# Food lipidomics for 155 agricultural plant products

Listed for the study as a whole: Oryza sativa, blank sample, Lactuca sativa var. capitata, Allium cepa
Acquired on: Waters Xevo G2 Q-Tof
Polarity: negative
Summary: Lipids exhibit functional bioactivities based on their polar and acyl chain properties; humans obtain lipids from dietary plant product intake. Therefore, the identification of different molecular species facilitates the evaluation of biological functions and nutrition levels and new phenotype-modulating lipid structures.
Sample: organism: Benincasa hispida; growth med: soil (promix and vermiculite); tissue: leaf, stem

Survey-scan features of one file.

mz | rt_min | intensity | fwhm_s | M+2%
695.4633 | 9.95 | 3.6e2 | 5 | -
322.7219 | 9.95 | 2.3e2 | 2 | -
697.4824 | 9.95 | 2.2e2 | 3 | -
754.4295 | 9.96 | 3.7e2 | 2 | -
670.4607 | 9.96 | 4.0e2 | 3 | -
672.4709 | 9.96 | 2.8e2 | 1 | -
938.5559 | 9.97 | 3.8e2 | 3 | -
197.8088 | 9.97 | 6.2e2 | 2 | -
696.4678 | 9.97 | 2.6e2 | 3 | -
162.8393 | 9.97 | 2.5e2 | 2 | -
144.8858 | 9.98 | 4.0e2 | 2 | -
142.8822 | 9.98 | 2.6e2 | 2 | -
106.0403 | 9.98 | 2.6e2 | 3 | -
159.9765 | 9.98 | 2.2e2 | 5 | -
344.1901 | 9.98 | 2.0e2 | 3 | -
123.0522 | 9.99 | 3.1e2 | 2 | -
219.8440 | 10.00 | 6.4e2 | 3 | -
954.5095 | 10.00 | 2.6e2 | 2 | -
181.9394 | 10.00 | 2.4e2 | 3 | -
299.2046 | 10.01 | 7.7e2 | 4 | -
144.8825 | 10.01 | 2.9e2 | 2 | -
257.8196 | 10.01 | 2.2e2 | 1 | -
671.4566 | 10.02 | 6.9e2 | 3 | -
955.5433 | 10.02 | 3.4e2 | 1 | -
137.0348 | 10.02 | 3.4e2 | 2 | -
692.4406 | 10.02 | 2.1e2 | 2 | -
485.2841 | 10.02 | 2.1e2 | 2 | -
124.0513 | 10.02 | 2.9e2 | 1 | -
319.2264 | 10.02 | 2.9e2 | 3 | -
243.9003 | 10.02 | 2.6e2 | 2 | -
146.9674 | 10.03 | 4.6e2 | 2 | -
219.8471 | 10.03 | 3.7e2 | 2 | -
148.0539 | 10.03 | 2.3e2 | 3 | -
693.4530 | 10.04 | 6.2e2 | 6 | -
182.8379 | 10.04 | 2.5e2 | 3 | -
197.8084 | 10.04 | 6.6e2 | 7 | -
144.8781 | 10.04 | 5.0e2 | 2 | -
162.8381 | 10.04 | 2.2e2 | 3 | -
157.9301 | 10.05 | 4.0e2 | 1 | -
134.0349 | 10.05 | 2.8e2 | 3 | -
123.0584 | 10.05 | 2.2e2 | 2 | -
199.8019 | 10.05 | 4.4e2 | 2 | -
927.5128 | 10.06 | 2.8e2 | 3 | -
158.8909 | 10.06 | 2.5e2 | 2 | -
195.8099 | 10.06 | 6.1e2 | 6 | -
691.4405 | 10.06 | 4.2e2 | 4 | -
221.8416 | 10.06 | 3.1e2 | 4 | -
968.4853 | 10.07 | 3.1e2 | 2 | -
819.5277 | 10.07 | 4.8e2 | 3 | -
322.7132 | 10.07 | 3.3e2 | 9 | -
1053.4960 | 10.07 | 2.1e2 | 3 | -
954.5248 | 10.08 | 6.1e2 | 4 | -
195.8139 | 10.09 | 6.1e2 | 2 | -
159.9787 | 10.09 | 4.4e2 | 2 | -
144.8854 | 10.09 | 3.7e2 | 2 | -
941.5141 | 10.09 | 2.8e2 | 2 | -
221.8462 | 10.10 | 2.6e2 | 4 | -
299.2024 | 10.10 | 5.0e2 | 8 | -
146.9679 | 10.10 | 4.7e2 | 2 | -
221.8392 | 10.10 | 2.7e2 | 2 | -
670.4548 | 10.10 | 5.6e2 | 3 | -
219.8480 | 10.11 | 3.5e2 | 2 | -
672.4719 | 10.11 | 3.2e2 | 2 | -
696.4720 | 10.12 | 3.0e2 | 4 | -
130.0436 | 10.12 | 2.8e2 | 2 | -
148.0521 | 10.12 | 2.6e2 | 3 | -
144.8813 | 10.13 | 6.0e2 | 2 | -
142.8853 | 10.13 | 4.8e2 | 3 | -
106.0410 | 10.13 | 2.6e2 | 2 | -
691.4482 | 10.13 | 2.6e2 | 3 | -
324.7176 | 10.13 | 2.1e2 | 2 | -
693.4581 | 10.14 | 4.0e2 | 2 | -
697.4886 | 10.14 | 2.9e2 | 3 | -
109.0400 | 10.15 | 6.6e2 | 2 | -
693.4432 | 10.15 | 5.6e2 | 7 | -
195.8122 | 10.15 | 3.5e2 | 2 | -
142.8817 | 10.15 | 3.5e2 | 2 | -
134.0347 | 10.15 | 2.7e2 | 3 | -
952.5209 | 10.15 | 2.7e2 | 2 | -
734.4571 | 10.15 | 2.3e2 | 2 | -
733.4405 | 10.15 | 2.0e2 | 2 | -
159.9803 | 10.16 | 2.1e2 | 1 | -
124.0495 | 10.17 | 3.5e2 | 3 | -
162.8408 | 10.17 | 2.3e2 | 3 | -
195.8092 | 10.17 | 5.1e2 | 3 | -
219.8460 | 10.18 | 5.0e2 | 1 | -
694.4597 | 10.18 | 2.9e2 | 5 | -
670.4486 | 10.19 | 3.9e2 | 4 | -
139.0084 | 10.19 | 4.0e2 | 3 | -
257.8183 | 10.20 | 4.0e2 | 1 | -
107.0281 | 10.20 | 2.3e2 | 2 | -
299.2054 | 10.21 | 7.5e2 | 3 | -
756.4448 | 10.21 | 2.6e2 | 3 | -
148.0464 | 10.21 | 3.0e2 | 2 | -
1030.8752 | 10.21 | 2.2e2 | 2 | -
221.8416 | 10.22 | 2.6e2 | 2 | -
734.4664 | 10.22 | 2.7e2 | 2 | -
123.0525 | 10.23 | 2.0e2 | 2 | -
695.4708 | 10.24 | 4.1e2 | 2 | -
144.8819 | 10.24 | 3.8e2 | 8 | -
953.5225 | 10.24 | 2.5e2 | 2 | -
124.0506 | 10.24 | 2.4e2 | 2 | -
157.9309 | 10.24 | 1.9e2 | 3 | -
299.1997 | 10.24 | 6.5e2 | 3 | -
221.8446 | 10.24 | 3.2e2 | 4 | -
199.8077 | 10.25 | 2.9e2 | 2 | -
219.8462 | 10.26 | 5.3e2 | 2 | -
106.0410 | 10.26 | 3.1e2 | 8 | -
123.0571 | 10.26 | 2.6e2 | 4 | -
939.5528 | 10.27 | 2.7e2 | 2 | -
672.4720 | 10.27 | 3.4e2 | 1 | -
670.4518 | 10.27 | 4.6e2 | 3 | -
146.9663 | 10.28 | 4.8e2 | 1 | -
322.7171 | 10.28 | 4.1e2 | 5 | -
697.4882 | 10.28 | 2.7e2 | 2 | -
243.8992 | 10.28 | 2.5e2 | 2 | -
221.8399 | 10.29 | 2.3e2 | 3 | -
162.8934 | 10.29 | 2.0e2 | 3 | -
159.9753 | 10.29 | 2.0e2 | 4 | -
696.4637 | 10.29 | 3.0e2 | 6 | -
954.5272 | 10.29 | 2.2e2 | 3 | -
938.5486 | 10.30 | 6.4e2 | 2 | -
952.5187 | 10.30 | 3.0e2 | 2 | -
694.4608 | 10.30 | 3.0e2 | 4 | -
159.9794 | 10.31 | 2.5e2 | 3 | -
181.9352 | 10.31 | 2.2e2 | 3 | -
691.4330 | 10.31 | 4.2e2 | 7 | -
219.8460 | 10.32 | 3.9e2 | 3 | -
951.5128 | 10.32 | 3.1e2 | 2 | -
318.7210 | 10.32 | 2.9e2 | 2 | -
756.4458 | 10.32 | 2.9e2 | 3 | -
670.4439 | 10.33 | 6.3e2 | 3 | -
255.8252 | 10.33 | 2.6e2 | 4 | -
754.4343 | 10.33 | 2.8e2 | 1 | -
952.5312 | 10.34 | 2.6e2 | 1 | -
142.8834 | 10.34 | 3.5e2 | 4 | -
734.4520 | 10.34 | 3.2e2 | 2 | -
144.9261 | 10.34 | 2.4e2 | 1 | -
320.7202 | 10.35 | 3.7e2 | 5 | -
219.8491 | 10.35 | 3.3e2 | 7 | -
320.7148 | 10.35 | 3.3e2 | 2 | -
697.4751 | 10.35 | 2.6e2 | 2 | -
123.0540 | 10.35 | 2.0e2 | 4 | -
243.9028 | 10.36 | 2.2e2 | 2 | -
159.9775 | 10.36 | 2.0e2 | 1 | -
144.8835 | 10.36 | 3.7e2 | 2 | -
939.5342 | 10.36 | 2.1e2 | 4 | -
695.4672 | 10.37 | 4.3e2 | 3 | -
146.9671 | 10.37 | 4.0e2 | 8 | -
952.5317 | 10.37 | 3.5e2 | 1 | -
953.5183 | 10.38 | 4.2e2 | 2 | -
299.2077 | 10.38 | 5.9e2 | 3 | -
142.8781 | 10.39 | 2.8e2 | 3 | -
732.4566 | 10.39 | 2.2e2 | 2 | -
231.9377 | 10.40 | 2.2e2 | 2 | -
320.7170 | 10.40 | 3.8e2 | 4 | -
106.0428 | 10.40 | 2.6e2 | 4 | -
322.7171 | 10.40 | 4.6e2 | 3 | -
182.8385 | 10.41 | 3.3e2 | 5 | -
130.0437 | 10.41 | 2.4e2 | 4 | -
732.4450 | 10.41 | 2.2e2 | 4 | -
697.4753 | 10.42 | 2.8e2 | 2 | -
695.4609 | 10.42 | 5.4e2 | 2 | -
134.0354 | 10.42 | 2.9e2 | 2 | -
123.0577 | 10.42 | 2.4e2 | 2 | -
127.0511 | 10.42 | 2.1e2 | 2 | -
124.0533 | 10.43 | 2.2e2 | 4 | -
671.4594 | 10.44 | 6.7e2 | 4 | -
697.4884 | 10.44 | 2.6e2 | 2 | -
670.4579 | 10.44 | 5.0e2 | 4 | -
195.8106 | 10.45 | 6.4e2 | 7 | -
938.5424 | 10.45 | 5.9e2 | 2 | -
144.8851 | 10.45 | 4.3e2 | 1 | -
300.2144 | 10.45 | 2.3e2 | 2 | -
953.5237 | 10.45 | 2.9e2 | 2 | -
694.4504 | 10.45 | 2.7e2 | 3 | -
951.5230 | 10.46 | 3.5e2 | 2 | -
199.8070 | 10.46 | 3.2e2 | 3 | -
148.0522 | 10.46 | 2.9e2 | 1 | -
937.5410 | 10.47 | 6.2e2 | 5 | -
159.9772 | 10.47 | 3.0e2 | 2 | -
144.8819 | 10.47 | 2.7e2 | 3 | -
732.4530 | 10.47 | 2.4e2 | 2 | -
695.4663 | 10.48 | 4.0e2 | 3 | -
201.9584 | 10.48 | 2.3e2 | 2 | -
673.4831 | 10.48 | 2.1e2 | 2 | -
937.5296 | 10.48 | 6.2e2 | 2 | -
952.5207 | 10.48 | 2.4e2 | 2 | -
699.5021 | 10.49 | 2.1e2 | 3 | -
107.0249 | 10.49 | 2.1e2 | 2 | -
130.0410 | 10.49 | 2.0e2 | 2 | -
187.9447 | 10.50 | 2.9e2 | 4 | -
201.9516 | 10.50 | 2.2e2 | 2 | -
322.7148 | 10.50 | 3.5e2 | 4 | -
136.0501 | 10.51 | 2.3e2 | 2 | -
938.5412 | 10.52 | 7.3e2 | 2 | -
124.0529 | 10.52 | 3.0e2 | 5 | -
219.8459 | 10.53 | 4.1e2 | 9 | -
101.9375 | 10.53 | 2.1e2 | 2 | -
146.9685 | 10.54 | 3.5e2 | 4 | -
